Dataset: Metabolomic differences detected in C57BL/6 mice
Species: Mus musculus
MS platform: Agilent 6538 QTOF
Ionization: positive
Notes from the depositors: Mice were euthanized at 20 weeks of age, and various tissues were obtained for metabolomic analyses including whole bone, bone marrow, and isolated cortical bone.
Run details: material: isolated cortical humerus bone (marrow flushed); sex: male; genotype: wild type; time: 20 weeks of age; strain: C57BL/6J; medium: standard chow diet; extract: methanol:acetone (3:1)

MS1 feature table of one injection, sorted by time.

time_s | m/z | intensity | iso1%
10 | 437.183 | 2.5e3 | 39
10 | 198.121 | 2.2e3 | -
11 | 162.123 | 1.0e4 | -
11 | 138.097 | 7.5e3 | -
11 | 270.969 | 6.2e3 | -
11 | 134.016 | 5.8e3 | -
11 | 498.891 | 3.8e3 | -
11 | 298.965 | 3.7e3 | -
11 | 274.058 | 2.6e3 | -
11 | 269.985 | 2.2e3 | -
11 | 355.141 | 1.9e3 | -
11 | 128.140 | 1.9e3 | -
11 | 838.824 | 1.8e3 | -
11 | 298.016 | 1.7e3 | -
11 | 315.181 | 1.5e3 | -
11 | 147.087 | 1.5e3 | -
13 | 131.959 | 3.5e3 | -
13 | 634.865 | 2.6e3 | -
13 | 163.125 | 2.3e3 | -
13 | 213.139 | 1.7e3 | -
13 | 369.252 | 1.5e3 | -
13 | 906.810 | 1.4e3 | -
14 | 294.932 | 1.1e4 | -
14 | 144.977 | 4.3e3 | -
14 | 243.936 | 2.8e3 | -
14 | 107.070 | 2.7e3 | -
14 | 329.100 | 1.6e3 | -
14 | 141.134 | 1.4e3 | -
15 | 130.155 | 3.6e3 | -
15 | 111.088 | 3.2e3 | -
15 | 770.841 | 1.8e3 | -
15 | 259.108 | 1.5e3 | -
15 | 267.113 | 1.4e3 | -
17 | 137.110 | 8.3e3 | -
17 | 134.093 | 6.7e3 | -
17 | 118.120 | 3.9e3 | -
17 | 566.880 | 3.3e3 | -
17 | 204.058 | 2.6e3 | -
17 | 161.013 | 2.4e3 | -
17 | 198.125 | 2.3e3 | -
17 | 146.978 | 2.2e3 | -
17 | 268.958 | 2.0e3 | -
17 | 431.060 | 1.8e3 | -
17 | 338.958 | 1.7e3 | -
18 | 362.917 | 6.1e3 | -
18 | 164.139 | 3.3e3 | -
18 | 542.919 | 1.5e3 | -
19 | 108.077 | 9.4e3 | 12
19 | 107.965 | 4.3e3 | -
19 | 291.110 | 3.1e3 | -
19 | 135.102 | 2.8e3 | -
19 | 289.119 | 2.7e3 | -
19 | 104.954 | 2.4e3 | -
19 | 256.957 | 2.2e3 | -
19 | 213.007 | 2.2e3 | -
19 | 216.918 | 1.7e3 | -
19 | 474.934 | 1.4e3 | -
21 | 148.110 | 6.9e3 | -
21 | 227.158 | 2.0e3 | -
22 | 702.850 | 2.7e3 | -
22 | 191.024 | 2.1e3 | -
22 | 149.110 | 1.5e3 | -
22 | 311.002 | 1.5e3 | -
24 | 190.039 | 2.6e3 | -
24 | 132.075 | 2.1e3 | -
24 | 437.190 | 1.9e3 | -
25 | 176.062 | 7.5e3 | -
25 | 125.087 | 5.4e3 | -
25 | 430.908 | 5.2e3 | -
25 | 126.969 | 1.8e3 | -
25 | 177.010 | 1.7e3 | -
25 | 252.965 | 1.7e3 | -
26 | 261.128 | 9.3e3 | -
26 | 323.039 | 1.6e3 | -
26 | 369.252 | 1.4e3 | -
28 | 295.087 | 7.1e3 | -
28 | 312.033 | 2.8e3 | -
28 | 507.324 | 1.4e3 | -
29 | 162.992 | 9.6e3 | -
29 | 132.984 | 7.1e3 | -
29 | 217.097 | 6.4e3 | 18
29 | 288.150 | 2.5e3 | -
30 | 184.977 | 6.8e3 | -
30 | 139.121 | 4.1e3 | -
30 | 188.026 | 3.3e3 | -
30 | 198.121 | 2.4e3 | -
30 | 245.095 | 1.9e3 | -
30 | 437.183 | 1.8e3 | -
30 | 320.949 | 1.4e3 | -
32 | 349.176 | 1.9e3 | -
33 | 226.152 | 7.7e3 | -
33 | 175.030 | 4.6e3 | -
33 | 305.154 | 4.6e3 | -
33 | 319.145 | 3.2e3 | -
33 | 106.062 | 2.1e3 | -
33 | 373.225 | 1.4e3 | -
34 | 355.141 | 2.2e3 | -
34 | 315.187 | 1.9e3 | -
34 | 189.010 | 1.6e3 | -
36 | 231.058 | 3.6e3 | -
36 | 160.031 | 3.2e3 | -
37 | 121.086 | 4.4e3 | -
37 | 213.144 | 1.9e3 | -
37 | 296.289 | 1.7e3 | -
39 | 255.054 | 3.3e3 | -
39 | 120.078 | 2.0e3 | -
39 | 389.243 | 2.0e3 | -
39 | 282.271 | 1.6e3 | -
40 | 214.136 | 7.1e3 | -
41 | 113.105 | 1.6e3 | -
43 | 219.054 | 2.2e3 | -
43 | 297.164 | 1.5e3 | -
44 | 233.072 | 2.4e3 | -
44 | 269.985 | 1.4e3 | -
45 | 212.140 | 7.3e3 | -
45 | 198.125 | 2.7e3 | -
47 | 104.954 | 2.4e3 | -
48 | 192.155 | 2.3e3 | -
49 | 685.423 | 8.0e3 | -
49 | 666.364 | 7.0e3 | 42
49 | 644.285 | 4.5e3 | -
49 | 425.281 | 4.1e3 | -
49 | 737.539 | 4.0e3 | -
49 | 439.127 | 2.5e3 | -
51 | 553.251 | 1.3e4 | -
51 | 710.384 | 6.0e3 | 45
51 | 453.312 | 3.7e3 | -
51 | 577.328 | 3.5e3 | 34
51 | 736.529 | 3.1e3 | -
52 | 317.203 | 8.4e3 | -
52 | 433.251 | 7.0e3 | -
52 | 643.279 | 6.6e3 | -
52 | 344.222 | 4.6e3 | -
52 | 341.203 | 4.4e3 | -
52 | 683.357 | 4.3e3 | -
52 | 585.462 | 1.6e3 | -
52 | 707.458 | 1.6e3 | -
53 | 398.235 | 1.0e4 | -
53 | 335.216 | 8.6e3 | -
55 | 332.325 | 1.2e4 | -
55 | 298.340 | 7.7e3 | -
55 | 579.344 | 5.3e3 | -
55 | 403.241 | 2.4e3 | -
56 | 179.140 | 7.7e3 | -
59 | 466.401 | 7.4e3 | -
60 | 484.379 | 1.3e4 | -
60 | 162.123 | 1.2e4 | -
60 | 454.379 | 1.2e4 | -
60 | 389.243 | 1.2e4 | -
60 | 277.210 | 1.2e4 | -
60 | 398.318 | 1.2e4 | -
60 | 658.496 | 1.2e4 | -
60 | 442.347 | 1.0e4 | -
60 | 526.426 | 1.0e4 | -
60 | 883.377 | 9.9e3 | -
60 | 448.335 | 9.8e3 | -
60 | 387.188 | 9.4e3 | -
60 | 105.068 | 9.3e3 | -
60 | 447.283 | 8.5e3 | -
60 | 230.245 | 8.3e3 | -
60 | 331.204 | 7.9e3 | -
60 | 397.195 | 7.8e3 | -
60 | 357.255 | 6.8e3 | -
60 | 655.385 | 6.5e3 | -
60 | 164.139 | 6.1e3 | -
60 | 295.111 | 6.0e3 | -
60 | 104.058 | 5.1e3 | -
62 | 671.527 | 1.2e4 | -
62 | 137.110 | 1.2e4 | -
62 | 716.543 | 1.1e4 | -
62 | 686.534 | 1.1e4 | -
62 | 133.060 | 9.7e3 | -
62 | 816.473 | 9.6e3 | -
62 | 361.229 | 9.0e3 | -
62 | 409.171 | 8.8e3 | -
62 | 168.097 | 8.1e3 | -
62 | 184.094 | 7.9e3 | -
62 | 128.069 | 7.2e3 | -
62 | 166.083 | 6.6e3 | -
62 | 661.480 | 6.3e3 | -
62 | 536.278 | 6.3e3 | -
62 | 730.557 | 6.2e3 | -
62 | 699.406 | 6.1e3 | -
62 | 384.305 | 6.0e3 | -
62 | 321.236 | 5.0e3 | -
63 | 333.144 | 1.3e4 | -
63 | 223.150 | 1.3e4 | -
63 | 172.130 | 1.2e4 | -
63 | 859.490 | 1.0e4 | -
63 | 273.126 | 9.9e3 | -
63 | 590.226 | 9.5e3 | -
63 | 147.096 | 7.2e3 | -
63 | 673.520 | 6.9e3 | -
63 | 463.267 | 6.6e3 | -
63 | 242.093 | 6.3e3 | -
63 | 789.413 | 5.0e3 | -
63 | 778.556 | 4.9e3 | -
64 | 810.541 | 1.0e4 | -
64 | 368.223 | 5.2e3 | -
64 | 314.237 | 4.7e3 | -
